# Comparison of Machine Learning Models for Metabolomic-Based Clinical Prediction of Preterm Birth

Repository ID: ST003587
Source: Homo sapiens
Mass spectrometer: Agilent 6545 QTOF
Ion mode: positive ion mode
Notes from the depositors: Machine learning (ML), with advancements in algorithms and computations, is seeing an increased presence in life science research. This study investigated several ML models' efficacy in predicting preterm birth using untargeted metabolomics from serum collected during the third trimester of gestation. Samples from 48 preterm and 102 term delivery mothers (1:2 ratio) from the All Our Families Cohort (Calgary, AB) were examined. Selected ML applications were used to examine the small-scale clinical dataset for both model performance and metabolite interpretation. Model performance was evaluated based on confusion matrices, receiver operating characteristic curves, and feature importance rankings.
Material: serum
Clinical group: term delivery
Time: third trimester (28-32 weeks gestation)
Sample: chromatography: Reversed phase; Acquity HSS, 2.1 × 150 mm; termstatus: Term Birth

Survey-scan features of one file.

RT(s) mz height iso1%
446 247.121 2.6e3 -
446 319.083 2.3e3 -
446 349.204 1.7e3 32
446 57.069 1.7e3 -
446 240.129 1.6e3 28
446 481.274 1.4e3 25
446 230.248 1.1e3 -
446 388.087 1.0e3 -
446 512.203 9.7e2 -
446 257.106 9.3e2 -
446 475.256 8.9e2 -
446 482.739 5.8e2 82
447 150.072 2.8e3 -
447 263.123 1.7e3 -
447 349.156 9.3e2 -
447 366.182 8.2e2 34
447 178.070 7.0e2 -
447 321.084 5.7e2 -
447 145.122 5.6e2 -
447 361.069 5.5e2 -
447 354.696 4.9e2 -
447 170.584 4.7e2 -
447 318.075 1.6e3 -
447 369.188 7.8e2 -
447 276.156 6.1e2 -
447 353.193 4.7e2 -
448 170.083 2.3e3 -
448 245.116 1.3e3 -
448 172.028 1.2e3 -
448 313.097 9.0e2 -
448 175.080 1.1e3 -
448 369.224 7.6e2 -
448 281.135 3.2e3 14
448 385.182 8.6e2 -
448 289.140 6.9e2 -
449 279.156 1.4e3 -
449 315.177 6.4e2 -
449 313.198 2.6e3 18
449 293.172 2.5e3 -
449 290.268 1.3e3 -
449 307.151 1.0e3 -
449 282.113 4.8e2 -
450 359.202 6.3e2 -
450 259.129 9.7e2 -
450 249.146 1.5e3 -
450 223.169 6.2e2 -
451 277.141 1.8e3 16
451 247.129 1.3e3 -
451 311.145 1.3e3 -
451 217.120 1.0e3 -
451 243.158 9.5e2 -
451 261.145 6.8e2 -
451 403.229 6.2e2 -
452 295.187 1.6e3 19
452 205.120 4.7e2 -
452 211.131 1.5e3 -
453 528.820 7.5e2 -
453 418.253 1.7e3 42
453 337.161 7.3e2 -
453 550.833 4.8e2 -
453 462.279 1.5e3 -
453 396.240 1.3e3 -
453 295.151 1.3e3 -
453 184.169 8.4e2 -
453 506.807 6.6e2 -
454 407.203 2.1e3 17
454 484.292 1.5e3 -
454 594.357 5.0e2 -
454 440.266 1.7e3 52
454 681.438 8.1e2 42
454 769.490 5.3e2 -
454 272.258 4.7e2 -
455 506.305 1.3e3 29
455 528.318 1.2e3 -
455 396.742 5.7e2 -
455 374.226 8.4e2 -
455 462.781 7.7e2 49
455 484.794 7.4e2 -
455 572.344 6.4e2 61
455 219.135 6.3e2 -
455 259.094 7.8e2 -
455 637.411 7.1e2 -
455 725.464 6.8e2 -
455 221.151 4.9e2 -
456 550.331 9.4e2 -
456 302.214 1.5e3 -
456 105.935 5.9e2 -
456 239.125 1.3e3 -
457 239.162 6.4e2 -
459 133.557 4.9e2 -
459 491.282 4.5e2 -
459 96.960 6.8e2 -
459 500.378 4.5e2 -
460 249.109 5.3e2 -
460 68.993 1.8e3 -
460 225.128 7.9e2 -
460 277.141 3.0e3 -
460 593.385 5.1e2 -
461 549.355 5.7e2 -
461 315.215 1.4e3 22
461 548.339 1.1e3 -
461 101.949 7.4e2 -
462 206.118 2.3e3 -
462 268.188 1.4e3 -
462 203.104 1.3e3 -
462 181.122 7.1e2 -
463 253.141 2.8e3 12
463 519.294 6.0e2 -
463 343.295 5.2e2 -
463 285.257 2.1e3 21
463 70.012 1.0e3 -
463 288.645 4.8e2 -
463 228.196 3.4e3 14
464 237.146 1.4e3 -
464 185.154 4.7e2 -
464 231.063 1.3e3 -
464 163.039 5.2e2 -
464 259.094 2.6e3 17
464 271.190 1.2e3 -
465 184.591 5.3e2 -
465 297.167 5.2e2 -
465 162.127 5.1e2 -
465 289.201 1.0e3 -
465 213.128 7.7e2 -
465 180.102 4.7e2 -
466 333.166 5.1e2 -
466 223.167 5.4e2 -
466 329.194 4.5e2 -
467 263.125 5.4e2 -
468 125.986 2.4e3 -
468 172.169 1.2e3 -
469 281.172 1.2e3 -
470 405.187 6.3e2 -
471 180.136 1.5e3 -
471 242.284 7.1e2 -
471 209.114 6.1e2 -
471 81.520 2.7e3 -
471 483.255 9.1e2 -
471 139.581 5.4e2 -
471 253.177 3.4e3 12
472 84.959 2.1e3 -
472 391.208 5.4e2 -
472 247.167 5.4e2 -
472 214.253 4.8e2 -
472 230.248 2.7e3 17
472 109.101 9.0e2 -
472 623.389 6.9e2 -
472 251.125 1.2e3 -
472 138.058 8.3e2 -
472 411.198 5.0e2 -
473 431.260 1.2e3 -
473 155.107 5.5e2 -
473 337.162 8.5e2 -
473 491.313 1.9e3 22
473 601.365 6.9e2 55
473 579.853 5.4e2 -
474 403.265 2.6e3 19
474 579.363 9.7e2 -
474 535.828 6.4e2 -
474 535.338 1.5e3 27
474 503.318 1.5e3 27
474 557.339 9.9e2 60
475 295.151 1.1e3 -
475 448.294 5.9e2 -
475 513.313 1.2e3 53
475 583.253 4.8e2 -
476 447.290 2.8e3 -
476 239.162 1.5e3 -
476 633.253 6.6e2 -
476 315.213 1.4e3 -
476 158.519 1.1e3 -
476 180.963 5.6e2 -
477 238.021 1.4e3 33
477 179.014 1.2e3 -
477 302.999 1.2e3 -
477 469.788 6.9e2 -
477 171.027 6.5e2 -
477 162.038 5.9e2 -
477 347.041 5.9e2 -
477 266.520 5.0e2 -
477 150.513 4.7e2 -
477 258.534 2.0e3 36
477 459.068 7.8e2 -
477 175.024 6.0e2 -
477 180.012 5.6e2 -
477 219.047 1.8e3 -
477 359.239 1.1e3 -
477 447.775 6.8e2 -
477 236.074 6.2e2 -
477 138.006 5.0e2 -
478 150.016 1.3e3 -
478 491.802 8.4e2 -
478 339.177 6.8e2 -
478 469.287 1.4e3 -
479 225.196 2.5e3 -
479 385.221 1.5e3 24
479 367.211 1.1e3 -
479 247.178 9.3e2 -
479 212.088 8.9e2 -
479 172.169 2.4e3 -
480 425.762 5.4e2 -
480 273.145 1.2e3 -
481 335.182 8.7e2 -
481 425.260 1.2e3 -
482 249.146 2.2e3 16
482 251.162 6.2e2 -
482 385.137 8.0e2 -
483 275.161 9.7e2 -
483 225.148 8.3e2 -
483 381.234 4.6e2 -
483 247.130 1.5e3 -
484 223.130 2.3e3 13
484 130.966 9.2e2 -
484 128.951 1.6e3 -
484 447.275 1.0e3 -
485 321.166 6.7e2 -
485 261.109 4.5e2 -
486 307.187 1.6e3 -
486 385.220 4.6e2 -
487 178.123 1.9e3 -
487 212.089 5.9e2 -
487 417.245 4.7e2 -
488 265.104 1.1e3 -
488 425.214 8.1e2 -
488 271.130 5.9e2 -
489 325.161 1.2e3 -
489 305.171 8.3e2 -
489 265.141 7.4e2 -
490 337.161 8.8e2 -
490 369.224 1.9e3 18
491 299.182 3.4e3 13
491 293.135 4.6e2 -
491 142.976 7.8e2 -
491 140.068 6.4e2 -
491 257.070 1.2e3 -
491 285.065 8.7e2 -
491 305.208 6.9e2 -
491 240.067 5.3e2 -
492 472.302 1.3e3 28
492 307.151 8.7e2 -
492 414.299 6.4e2 -
492 230.113 4.6e2 -
492 179.142 7.9e2 -
492 450.320 7.8e2 -
492 630.386 5.3e2 -
492 224.096 5.1e2 -
492 353.156 1.3e3 -
492 432.309 5.9e2 -
492 347.266 4.8e2 -
493 302.305 2.3e3 18
493 606.382 1.2e3 -
493 607.395 5.4e2 -
493 373.218 5.2e2 -
493 223.167 5.0e2 -
493 265.176 7.9e2 -
493 219.135 1.4e3 -
493 608.374 7.0e2 97
494 586.861 5.6e2 -
494 264.097 5.2e2 -
494 309.130 1.1e3 -
494 253.140 7.0e2 -
494 155.570 4.9e2 -
495 176.142 1.7e3 -
495 405.188 8.7e2 -
495 323.146 5.4e2 -
495 275.122 4.6e2 -
495 425.135 1.3e3 23
495 404.206 1.2e3 -
495 343.208 1.1e3 -
496 387.179 1.6e3 26
496 564.347 1.1e3 54
496 586.360 9.2e2 -
496 239.125 5.3e2 -
496 542.334 1.1e3 -
497 349.161 5.3e2 -
497 351.215 1.6e3 -
497 262.178 9.6e2 -
497 269.208 5.8e2 -
497 191.599 5.5e2 -
498 303.216 1.0e3 -
498 291.205 6.3e2 -
498 285.205 1.3e3 -
498 295.151 8.5e2 -
498 396.240 6.0e2 -
498 542.835 5.9e2 -
498 259.130 1.2e3 -
499 520.320 1.1e3 54
500 253.178 1.1e3 -
500 198.185 8.8e2 -
500 280.189 8.5e2 -
500 126.075 6.3e2 -
500 374.226 5.7e2 -
500 223.130 4.6e2 -
500 89.008 6.1e2 -
501 498.810 5.2e2 -
501 476.796 5.4e2 -
502 498.308 1.0e3 -
502 311.145 3.2e3 15
502 281.172 9.6e2 -
502 681.436 6.7e2 -
502 453.178 6.6e2 -
502 412.319 5.3e2 -
502 279.192 1.4e3 -
502 637.411 1.0e3 -
502 255.156 1.0e3 -
503 476.186 5.0e2 -
503 305.208 5.0e2 -
503 388.200 4.6e2 -
503 407.182 1.8e3 -
503 224.604 1.3e3 33
503 476.294 9.2e2 -
503 208.099 9.2e2 -
503 199.093 8.3e2 -
503 221.117 7.5e2 -
503 232.590 6.2e2 -
503 333.166 5.9e2 -
503 291.156 4.9e2 -
503 178.580 1.6e3 -
503 374.163 1.1e3 -
504 339.153 1.9e3 15
504 262.143 1.7e3 -
504 367.172 1.5e3 23
504 432.309 6.7e2 -
504 187.586 5.8e2 -
504 321.202 4.9e2 -
504 269.111 4.5e2 -
504 450.320 2.7e3 24
504 472.302 2.3e3 26
504 414.298 1.0e3 -
504 315.135 9.7e2 -
504 161.096 5.6e2 -
504 269.147 1.8e3 -
504 593.385 1.4e3 31
504 233.153 1.0e3 -
504 121.028 5.8e2 -
504 278.117 5.2e2 -
504 324.038 4.8e2 -
505 307.048 2.3e3 -
505 275.161 2.0e3 17
505 172.052 1.4e3 -
505 242.070 1.3e3 37
505 347.182 7.7e2 -
505 159.525 7.6e2 -
505 181.038 6.6e2 -
505 340.023 6.2e2 -
505 102.994 5.3e2 -
505 269.172 1.9e3 -
505 137.523 7.3e2 -
505 114.502 6.4e2 -
506 506.337 6.6e2 -
506 186.956 6.3e2 -
506 251.127 5.7e2 -
506 319.187 5.3e2 -
507 454.282 8.1e2 -
507 549.360 2.2e3 25
507 255.099 6.6e2 -
508 437.192 1.8e3 30
508 439.229 8.3e2 -
508 500.377 4.9e2 -
509 505.334 2.7e3 -
509 445.199 5.7e2 -
509 333.202 2.3e3 -
510 337.162 1.1e3 -
510 561.359 1.1e3 34
510 219.174 8.6e2 -
511 363.177 1.1e3 -
511 489.302 1.0e3 -
511 339.177 1.4e3 -
511 456.351 4.5e2 -
512 209.154 3.4e3 14
512 461.307 3.4e3 20
512 231.136 1.6e3 -
512 121.088 2.2e3 -
512 122.096 1.8e3 -
512 306.207 6.4e2 -
513 432.268 5.9e2 -
513 297.177 1.4e3 -
513 269.208 1.3e3 -
514 305.208 2.3e3 -
514 615.380 6.5e2 -
514 410.256 5.4e2 -
514 186.186 1.0e3 -
514 519.313 4.5e2 -
515 249.146 5.7e2 -
515 321.166 1.6e3 19
515 315.156 6.3e2 -
515 473.145 5.2e2 -
515 335.182 9.6e2 -
516 415.210 6.0e2 -
516 453.166 4.6e2 -
516 417.281 3.1e3 20
516 323.145 9.6e2 -
517 347.182 4.9e2 -
517 308.125 4.8e2 -
517 195.583 4.8e2 -
518 491.299 5.7e2 -
518 306.208 5.6e2 -
519 223.130 8.4e2 -
519 327.007 5.1e2 -
519 98.984 4.7e2 -
